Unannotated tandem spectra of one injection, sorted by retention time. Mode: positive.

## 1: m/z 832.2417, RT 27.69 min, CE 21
Product m/z | Int.
:--- | :---
137.9388 | 6
158.9638 | 8
221.0845 | 10
225.0423 | 7
239.0956 | 7
281.0512 | 11
299.0617 | 12
355.0705 | 43
373.0102 | 6
413.2666 | 9
429.0879 | 6
441.2994 | 9
661.7676 | 6
832.2380 | 100

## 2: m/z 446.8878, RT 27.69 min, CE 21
Product m/z | Int.
:--- | :---
69.0408 | 59
71.0857 | 59
105.0696 | 57
149.0234 | 74
174.9381 | 100

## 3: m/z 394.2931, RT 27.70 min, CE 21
Product m/z | Int.
:--- | :---
55.0262 | 62
118.9239 | 69
150.0266 | 91
151.0273 | 69
157.1656 | 62
169.0383 | 68
209.1169 | 100
368.9348 | 64

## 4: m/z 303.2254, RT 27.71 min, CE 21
Product m/z | Int.
:--- | :---
88.1121 | 30
102.1278 | 100
255.7984 | 21
265.8574 | 18

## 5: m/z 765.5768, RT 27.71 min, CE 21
Product m/z | Int.
:--- | :---
84.9303 | 15
99.9612 | 15
102.1279 | 100
103.1313 | 18
169.0757 | 13
439.4677 | 16
670.7878 | 14
765.5782 | 59

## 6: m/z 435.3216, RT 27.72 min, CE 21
Product m/z | Int.
:--- | :---
69.9188 | 82
88.0080 | 86
380.4393 | 90
419.3672 | 85
435.3236 | 100

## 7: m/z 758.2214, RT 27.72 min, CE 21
Product m/z | Int.
:--- | :---
149.0448 | 10
184.0734 | 13
221.0844 | 8
239.0949 | 6
281.0503 | 15
299.0619 | 29
341.0171 | 8
355.0690 | 17
359.0288 | 16
415.0368 | 16
429.0889 | 12
503.1063 | 11
573.4794 | 4
758.2211 | 100

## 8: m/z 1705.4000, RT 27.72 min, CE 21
Product m/z | Int.
:--- | :---
199.4536 | 84
265.0388 | 94
281.6347 | 83
292.1247 | 100
338.5598 | 76
567.8940 | 98
1505.9271 | 84

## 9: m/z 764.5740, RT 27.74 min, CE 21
Product m/z | Int.
:--- | :---
95.9705 | 6
102.1277 | 100
158.9641 | 12
172.1249 | 7
202.0887 | 12
277.8181 | 7
388.1838 | 6
393.9962 | 8
487.0597 | 7
492.8889 | 7
764.5759 | 35

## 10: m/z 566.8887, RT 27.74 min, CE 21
Product m/z | Int.
:--- | :---
143.9400 | 18
158.9644 | 33
198.7957 | 16
203.0288 | 17
203.0856 | 100
282.7857 | 19

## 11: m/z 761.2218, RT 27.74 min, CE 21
Product m/z | Int.
:--- | :---
131.8327 | 7
184.0733 | 100
203.0851 | 31
359.0313 | 8
417.0339 | 9
459.8415 | 6
478.9639 | 7
510.3255 | 7
551.4201 | 8
761.2218 | 80

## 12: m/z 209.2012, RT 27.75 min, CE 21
Product m/z | Int.
:--- | :---
149.0232 | 5
167.0338 | 1
209.2010 | 100

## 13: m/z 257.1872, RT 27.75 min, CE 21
Product m/z | Int.
:--- | :---
172.9746 | 2
184.9835 | 2
195.0126 | 5
197.1974 | 2
199.7721 | 2
257.1877 | 100

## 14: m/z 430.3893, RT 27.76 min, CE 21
Product m/z | Int.
:--- | :---
60.0809 | 18
64.9775 | 9
108.8639 | 5
114.0083 | 4
116.0450 | 4
130.0307 | 5
158.9641 | 100
203.0850 | 23
208.9536 | 6
252.7821 | 5
311.2929 | 6
430.3891 | 9

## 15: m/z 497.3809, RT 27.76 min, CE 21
Product m/z | Int.
:--- | :---
240.9678 | 11
270.2586 | 12
304.8952 | 12
462.1880 | 12
497.3820 | 100

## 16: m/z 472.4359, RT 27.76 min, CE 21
Product m/z | Int.
:--- | :---
58.0849 | 60
58.9877 | 65
61.0333 | 65
102.1277 | 100
126.1624 | 68
275.1115 | 69
353.3128 | 80

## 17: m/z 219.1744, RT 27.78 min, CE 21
Product m/z | Int.
:--- | :---
82.9449 | 3
102.0037 | 2
172.1922 | 2
182.8756 | 2
211.1405 | 2
219.1743 | 100

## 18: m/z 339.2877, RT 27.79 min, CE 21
Product m/z | Int.
:--- | :---
56.0285 | 3
62.0101 | 3
104.9307 | 3
256.2630 | 4
257.2667 | 6
304.3084 | 3
333.1505 | 3
339.2876 | 100

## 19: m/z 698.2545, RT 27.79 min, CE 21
Product m/z | Int.
:--- | :---
77.0994 | 19
118.8431 | 19
149.0451 | 31
203.0856 | 100
221.0844 | 60
225.0423 | 22
239.0961 | 26
287.8924 | 20
295.1031 | 52
369.1202 | 28
388.0739 | 20
586.2050 | 20
698.2546 | 95

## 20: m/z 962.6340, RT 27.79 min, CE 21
Product m/z | Int.
:--- | :---
102.8876 | 3
166.0483 | 3
219.1748 | 7
430.4401 | 3
443.1698 | 49
499.2319 | 9
555.2945 | 10
561.9721 | 3
563.2258 | 8
591.2203 | 14
609.2321 | 42
665.2955 | 6
667.4214 | 5
962.6347 | 100

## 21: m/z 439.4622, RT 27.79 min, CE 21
Product m/z | Int.
:--- | :---
60.9538 | 97
62.0949 | 92
64.0706 | 85
94.9763 | 100
163.8306 | 86
171.1390 | 85

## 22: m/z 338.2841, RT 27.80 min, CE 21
Product m/z | Int.
:--- | :---
88.0538 | 1
111.1168 | 1
118.0967 | 1
241.2891 | 1
256.2634 | 9
303.3039 | 1
308.7373 | 1
321.3156 | 3
338.2845 | 100

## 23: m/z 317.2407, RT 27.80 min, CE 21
Product m/z | Int.
:--- | :---
53.0594 | 13
102.1278 | 100
204.8612 | 14
223.0989 | 14

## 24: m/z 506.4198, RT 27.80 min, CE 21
Product m/z | Int.
:--- | :---
71.0355 | 28
79.9786 | 29
88.1122 | 100
153.1040 | 30
260.3169 | 32
343.1627 | 28
468.4917 | 32
468.7540 | 31

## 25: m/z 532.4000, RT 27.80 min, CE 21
Product m/z | Int.
:--- | :---
73.9869 | 72
81.8847 | 63
83.8664 | 61
102.8877 | 64
142.1229 | 100
326.9701 | 67
460.4786 | 77

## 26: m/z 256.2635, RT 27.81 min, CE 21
Product m/z | Int.
:--- | :---
194.0093 | 4
256.2633 | 100

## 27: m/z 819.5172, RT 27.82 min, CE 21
Product m/z | Int.
:--- | :---
119.0143 | 77
158.1465 | 79
255.2216 | 96
385.0056 | 100
603.7386 | 96

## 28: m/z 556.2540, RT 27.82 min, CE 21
Product m/z | Int.
:--- | :---
64.0546 | 14
69.0700 | 21
149.0235 | 53
167.9933 | 28
184.1201 | 15
278.1031 | 66
371.2270 | 25
447.1871 | 18
556.2560 | 100

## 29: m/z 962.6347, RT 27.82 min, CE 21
Product m/z | Int.
:--- | :---
179.2090 | 51
193.7757 | 50
231.7992 | 55
277.2924 | 46
283.8238 | 42
443.1687 | 82
444.1734 | 100
556.2980 | 50
610.2391 | 83
611.2366 | 60
916.8707 | 54

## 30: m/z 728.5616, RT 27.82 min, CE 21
Product m/z | Int.
:--- | :---
85.9081 | 17
106.9414 | 16
116.0376 | 16
154.9028 | 18
203.0851 | 100
338.2838 | 31
442.9429 | 19
633.2561 | 20

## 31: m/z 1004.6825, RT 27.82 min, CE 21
Product m/z | Int.
:--- | :---
144.9453 | 9
202.0655 | 16
341.7639 | 9
356.3693 | 9
362.3865 | 9
532.1815 | 10
1004.6804 | 100

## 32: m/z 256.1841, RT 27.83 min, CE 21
Product m/z | Int.
:--- | :---
88.0756 | 1
194.0092 | 11
256.1841 | 100

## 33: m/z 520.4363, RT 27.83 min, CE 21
Product m/z | Int.
:--- | :---
68.9639 | 18
102.1275 | 100
245.2757 | 15
341.1145 | 17

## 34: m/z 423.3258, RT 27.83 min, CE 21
Product m/z | Int.
:--- | :---
58.4912 | 2
59.4664 | 2
60.6235 | 2
71.2460 | 2
99.5451 | 2
112.2217 | 2
123.7518 | 2
124.3930 | 2
143.5688 | 2
190.3156 | 2
249.4612 | 2
423.3255 | 100

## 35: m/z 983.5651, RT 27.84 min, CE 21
Product m/z | Int.
:--- | :---
358.1453 | 3
361.1133 | 4
531.0315 | 4
535.1620 | 3
760.6041 | 3
983.5641 | 100

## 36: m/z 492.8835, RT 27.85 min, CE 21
Product m/z | Int.
:--- | :---
65.0988 | 1
75.8807 | 1
85.1013 | 4
102.1276 | 100
103.1311 | 5
158.9646 | 2
187.8415 | 1
203.0701 | 1
296.1775 | 1
386.1212 | 2
391.2826 | 1
470.4156 | 1
472.1299 | 1

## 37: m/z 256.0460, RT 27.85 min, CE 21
Product m/z | Int.
:--- | :---
194.0093 | 48
256.0459 | 100

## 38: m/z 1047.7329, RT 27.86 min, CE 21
Product m/z | Int.
:--- | :---
164.8534 | 34
169.7891 | 28
323.7638 | 32
387.2297 | 31
390.9431 | 28
675.0943 | 31
1047.7329 | 100

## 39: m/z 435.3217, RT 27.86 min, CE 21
Product m/z | Int.
:--- | :---
52.3241 | 83
52.4469 | 100
68.7730 | 79
84.2341 | 97
208.9387 | 89
334.8070 | 88

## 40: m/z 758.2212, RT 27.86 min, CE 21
Product m/z | Int.
:--- | :---
149.0448 | 9
184.0732 | 6
221.0840 | 8
225.0427 | 4
239.0952 | 4
281.0500 | 16
299.0619 | 25
341.0175 | 7
355.0701 | 11
359.0287 | 14
415.0374 | 14
429.0884 | 11
503.1078 | 11
758.2214 | 100

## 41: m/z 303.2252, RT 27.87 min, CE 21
Product m/z | Int.
:--- | :---
102.1278 | 100
115.0361 | 21
216.9504 | 21
252.1794 | 23

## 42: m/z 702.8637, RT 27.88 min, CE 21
Product m/z | Int.
:--- | :---
87.0441 | 73
154.1859 | 82
158.9643 | 100
181.8159 | 94
637.8400 | 84

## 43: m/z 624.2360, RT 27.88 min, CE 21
Product m/z | Int.
:--- | :---
77.0939 | 44
135.9083 | 46
225.0448 | 57
233.1633 | 43
239.0955 | 63
258.7089 | 39
624.2358 | 100

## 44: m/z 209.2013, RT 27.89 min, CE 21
Product m/z | Int.
:--- | :---
76.0375 | 1
149.0232 | 4
167.0338 | 1
209.2011 | 100

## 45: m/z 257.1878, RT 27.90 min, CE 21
Product m/z | Int.
:--- | :---
67.9966 | 3
106.0994 | 3
146.8546 | 3
194.0094 | 4
195.0131 | 8
215.2628 | 3
257.1877 | 100

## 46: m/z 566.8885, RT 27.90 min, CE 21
Product m/z | Int.
:--- | :---
67.9066 | 61
158.9642 | 100
191.2472 | 65
273.9875 | 65
294.8780 | 63
326.9321 | 70
358.4178 | 71
375.3304 | 56
421.4848 | 54
454.2459 | 57
460.3160 | 53
482.9480 | 55
516.9362 | 56

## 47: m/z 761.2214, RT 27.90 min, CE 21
Product m/z | Int.
:--- | :---
100.8617 | 10
171.8116 | 9
184.0732 | 45
208.7681 | 8
226.8526 | 9
300.0614 | 12
430.6877 | 8
560.2581 | 8
761.2210 | 100

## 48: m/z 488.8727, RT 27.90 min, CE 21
Product m/z | Int.
:--- | :---
68.9086 | 39
80.9478 | 40
149.8400 | 34
377.1880 | 100
381.2217 | 31
433.2504 | 45
486.1241 | 39

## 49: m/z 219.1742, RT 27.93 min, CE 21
Product m/z | Int.
:--- | :---
56.9643 | 3
126.1097 | 3
219.1743 | 100

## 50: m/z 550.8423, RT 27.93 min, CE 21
Product m/z | Int.
:--- | :---
80.9480 | 40
203.0857 | 100
304.8291 | 20
332.9037 | 17
398.1629 | 18
414.8686 | 27
417.2051 | 19
550.8445 | 39

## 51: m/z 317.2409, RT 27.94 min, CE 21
Product m/z | Int.
:--- | :---
55.0248 | 20
69.8901 | 19
102.1276 | 100
178.2223 | 19
203.0709 | 23

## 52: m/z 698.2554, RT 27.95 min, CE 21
Product m/z | Int.
:--- | :---
144.8329 | 17
204.9897 | 17
212.1635 | 19
221.0845 | 37
239.0951 | 29
295.1027 | 29
369.1213 | 38
422.1781 | 17
425.3425 | 20
554.1046 | 20
584.5885 | 16
604.3657 | 17
608.0678 | 22
698.2522 | 100

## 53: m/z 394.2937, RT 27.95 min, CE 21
Product m/z | Int.
:--- | :---
59.9730 | 98
86.0132 | 92
120.0034 | 90
300.3083 | 89
304.8135 | 93
370.9510 | 100

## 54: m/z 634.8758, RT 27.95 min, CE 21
Product m/z | Int.
:--- | :---
76.4444 | 91
147.5462 | 81
153.1026 | 91
585.9828 | 100

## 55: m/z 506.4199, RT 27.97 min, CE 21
Product m/z | Int.
:--- | :---
129.0080 | 80
143.8157 | 79
395.0165 | 94
397.1318 | 100
437.6927 | 90

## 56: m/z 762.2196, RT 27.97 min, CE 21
Product m/z | Int.
:--- | :---
184.0731 | 29
203.0852 | 100
427.1135 | 18
577.5194 | 25
762.2180 | 86

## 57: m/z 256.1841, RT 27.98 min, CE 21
Product m/z | Int.
:--- | :---
125.1070 | 1
194.0092 | 12
256.1841 | 100

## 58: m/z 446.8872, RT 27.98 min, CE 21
Product m/z | Int.
:--- | :---
145.9559 | 14
149.0235 | 19
174.9384 | 26
199.1294 | 14
203.0851 | 100

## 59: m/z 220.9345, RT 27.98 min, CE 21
Product m/z | Int.
:--- | :---
89.0951 | 15
90.9767 | 100
125.1157 | 16
201.1098 | 16
220.9352 | 18

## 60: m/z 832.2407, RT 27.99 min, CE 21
Product m/z | Int.
:--- | :---
155.9314 | 6
221.0840 | 14
225.0434 | 6
281.0522 | 10
296.0618 | 5
299.0616 | 17
307.0150 | 6
332.6884 | 5
341.0165 | 8
355.0699 | 51
359.0302 | 10
415.0362 | 8
633.9712 | 6
832.2389 | 100

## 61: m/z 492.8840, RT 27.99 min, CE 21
Product m/z | Int.
:--- | :---
85.1012 | 4
102.1277 | 100
103.1311 | 5
158.9640 | 3
203.0855 | 7
253.2921 | 1
445.0207 | 1
492.8852 | 2

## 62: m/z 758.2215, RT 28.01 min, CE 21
Product m/z | Int.
:--- | :---
149.0448 | 12
221.0840 | 10
225.0428 | 4
239.0950 | 6
281.0508 | 16
299.0614 | 29
341.0171 | 7
355.0696 | 11
359.0283 | 16
415.0363 | 16
429.0900 | 15
503.1064 | 11
562.5704 | 3
758.2209 | 100

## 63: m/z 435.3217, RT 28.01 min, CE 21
Product m/z | Int.
:--- | :---
77.0120 | 100
317.2396 | 99
363.8486 | 98
396.7342 | 97

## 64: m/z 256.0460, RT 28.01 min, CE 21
Product m/z | Int.
:--- | :---
194.0093 | 61
256.0460 | 100

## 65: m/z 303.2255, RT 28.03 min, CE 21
Product m/z | Int.
:--- | :---
55.8148 | 28
58.5292 | 27
79.0284 | 22
102.1277 | 100
140.2551 | 23
155.5206 | 24
209.9957 | 22

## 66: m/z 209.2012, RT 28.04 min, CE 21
Product m/z | Int.
:--- | :---
52.9285 | 1
53.8955 | 1
54.8990 | 1
67.0849 | 1
98.9228 | 1
149.0235 | 3
203.0855 | 6
209.2011 | 100

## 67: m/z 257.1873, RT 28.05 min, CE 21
Product m/z | Int.
:--- | :---
66.9567 | 4
159.8833 | 4
167.8459 | 5
195.0127 | 8
202.0778 | 28
203.0859 | 5
257.1875 | 100

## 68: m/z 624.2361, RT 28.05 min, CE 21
Product m/z | Int.
:--- | :---
106.0176 | 19
160.8198 | 16
202.0777 | 100
203.0840 | 22
239.0952 | 21
295.2272 | 18
494.6530 | 18
624.2363 | 57

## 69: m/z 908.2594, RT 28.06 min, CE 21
Product m/z | Int.
:--- | :---
140.8149 | 93
317.2541 | 100
367.6616 | 91
505.4452 | 89

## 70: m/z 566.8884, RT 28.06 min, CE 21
Product m/z | Int.
:--- | :---
60.0339 | 14
75.0600 | 15
158.9642 | 20
202.0780 | 100
271.0898 | 17
499.2410 | 17
550.0593 | 16
560.4501 | 17

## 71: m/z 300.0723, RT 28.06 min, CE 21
Product m/z | Int.
:--- | :---
107.1190 | 14
127.8424 | 12
147.8543 | 13
194.0095 | 43
198.9354 | 13
202.0775 | 100
300.0722 | 60

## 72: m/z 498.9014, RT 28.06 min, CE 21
Product m/z | Int.
:--- | :---
202.0776 | 100
212.0739 | 19
237.0392 | 17
293.1891 | 20
305.1718 | 21
320.9140 | 20
328.1471 | 20
370.2104 | 19
449.8495 | 19

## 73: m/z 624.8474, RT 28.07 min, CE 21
Product m/z | Int.
:--- | :---
82.9064 | 17
123.0850 | 14
129.9632 | 18
159.8545 | 16
202.0774 | 100
202.8621 | 15
221.0838 | 20
239.0943 | 29
295.0464 | 18
295.1015 | 19
481.9435 | 15
536.3341 | 16

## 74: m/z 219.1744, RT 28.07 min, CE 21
Product m/z | Int.
:--- | :---
117.8811 | 4
149.1862 | 5
165.1145 | 4
202.0779 | 28
203.0814 | 5
219.1742 | 100

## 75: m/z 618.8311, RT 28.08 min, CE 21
Product m/z | Int.
:--- | :---
80.9479 | 28
139.8145 | 21
180.8388 | 28
202.0778 | 100
203.0837 | 35
295.7106 | 23

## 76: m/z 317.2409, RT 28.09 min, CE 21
Product m/z | Int.
:--- | :---
59.9248 | 22
89.8935 | 24
102.1276 | 100
109.9848 | 21
148.8129 | 20
262.3158 | 19
268.8293 | 20

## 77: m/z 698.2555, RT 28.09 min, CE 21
Product m/z | Int.
:--- | :---
80.0681 | 17
102.9878 | 17
179.8242 | 17
210.0050 | 17
221.0849 | 50
225.0430 | 30
239.0952 | 18
277.2564 | 21
295.1033 | 26
369.1221 | 26
380.2040 | 17
579.4108 | 19
674.7379 | 20
698.2521 | 100

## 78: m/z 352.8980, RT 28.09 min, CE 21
Product m/z | Int.
:--- | :---
80.9478 | 100
90.1130 | 49
93.0884 | 53
178.8526 | 56
193.1007 | 50

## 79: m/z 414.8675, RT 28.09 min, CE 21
Product m/z | Int.
:--- | :---
80.8698 | 20
80.9478 | 28
164.9208 | 20
188.1563 | 21
288.2479 | 19
301.1406 | 45
302.1437 | 100
338.4187 | 21
414.8681 | 27

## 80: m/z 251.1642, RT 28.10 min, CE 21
Product m/z | Int.
:--- | :---
60.9706 | 16
94.9862 | 15
163.8089 | 15
223.0754 | 22
251.1639 | 100

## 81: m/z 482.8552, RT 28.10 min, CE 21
Product m/z | Int.
:--- | :---
80.9479 | 100
101.9282 | 76
345.3281 | 65

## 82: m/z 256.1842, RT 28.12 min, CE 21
Product m/z | Int.
:--- | :---
88.0759 | 2
140.0765 | 1
194.0093 | 14
195.0128 | 1
229.1239 | 1
256.1842 | 100

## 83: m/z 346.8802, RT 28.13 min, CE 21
Product m/z | Int.
:--- | :---
60.8892 | 35
62.0195 | 29
80.9479 | 100
106.0677 | 31
165.0222 | 33
223.8245 | 29

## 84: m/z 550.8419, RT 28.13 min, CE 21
Product m/z | Int.
:--- | :---
72.3564 | 96
73.7157 | 78
76.3482 | 83
80.9479 | 100
104.9398 | 89
117.2146 | 100
130.5806 | 87
151.1581 | 93
168.4258 | 89

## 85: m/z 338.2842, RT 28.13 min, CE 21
Product m/z | Int.
:--- | :---
203.0854 | 100
256.2630 | 28
272.3023 | 15
301.2082 | 15
338.2852 | 94

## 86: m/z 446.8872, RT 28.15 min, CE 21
Product m/z | Int.
:--- | :---
71.0317 | 56
78.9405 | 49
144.0284 | 47
149.0236 | 100
149.9257 | 49
154.9308 | 46
187.8670 | 55
199.2480 | 59
204.9298 | 51
208.0432 | 51
287.0461 | 47
431.0847 | 56

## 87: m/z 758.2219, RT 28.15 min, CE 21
Product m/z | Int.
:--- | :---
149.0449 | 7
167.0556 | 5
221.0842 | 7
225.0431 | 6
239.0946 | 6
281.0515 | 16
299.0619 | 29
341.0178 | 8
355.0694 | 12
359.0283 | 16
415.0360 | 14
429.0882 | 11
503.1069 | 10
758.2211 | 100

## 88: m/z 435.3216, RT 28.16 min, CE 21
Product m/z | Int.
:--- | :---
51.3071 | 85
57.7675 | 80
60.6952 | 83
70.8916 | 74
77.1784 | 79
79.2263 | 86
108.5887 | 77
118.7153 | 82
215.9706 | 86
248.6279 | 100
314.3799 | 77

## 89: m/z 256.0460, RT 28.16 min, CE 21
Product m/z | Int.
:--- | :---
52.9375 | 5
102.0912 | 8
115.0994 | 5
194.0096 | 70
256.0458 | 100

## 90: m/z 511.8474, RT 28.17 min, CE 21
Product m/z | Int.
:--- | :---
70.9382 | 91
78.9421 | 82
91.0783 | 94
102.1282 | 93
122.9112 | 91
204.1236 | 94
241.8234 | 88
279.2245 | 87
355.6897 | 100

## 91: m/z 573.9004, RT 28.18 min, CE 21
Product m/z | Int.
:--- | :---
86.0631 | 90
136.0599 | 91
203.2079 | 92
229.9734 | 86
243.1027 | 95
299.3488 | 100

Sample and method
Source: Homo sapiens; human cytomegalovirus
Instrument: Thermo Orbitrap Exploris 240
Study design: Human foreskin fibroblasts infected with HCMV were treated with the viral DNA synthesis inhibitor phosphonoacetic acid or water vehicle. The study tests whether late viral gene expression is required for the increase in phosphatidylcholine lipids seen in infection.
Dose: 100 ug/mL
Time: 72 hours post infection
Material: cultured primary fibroblast cells
Strain: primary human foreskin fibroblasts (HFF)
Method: positive mode, reversed phase C18
Treatment: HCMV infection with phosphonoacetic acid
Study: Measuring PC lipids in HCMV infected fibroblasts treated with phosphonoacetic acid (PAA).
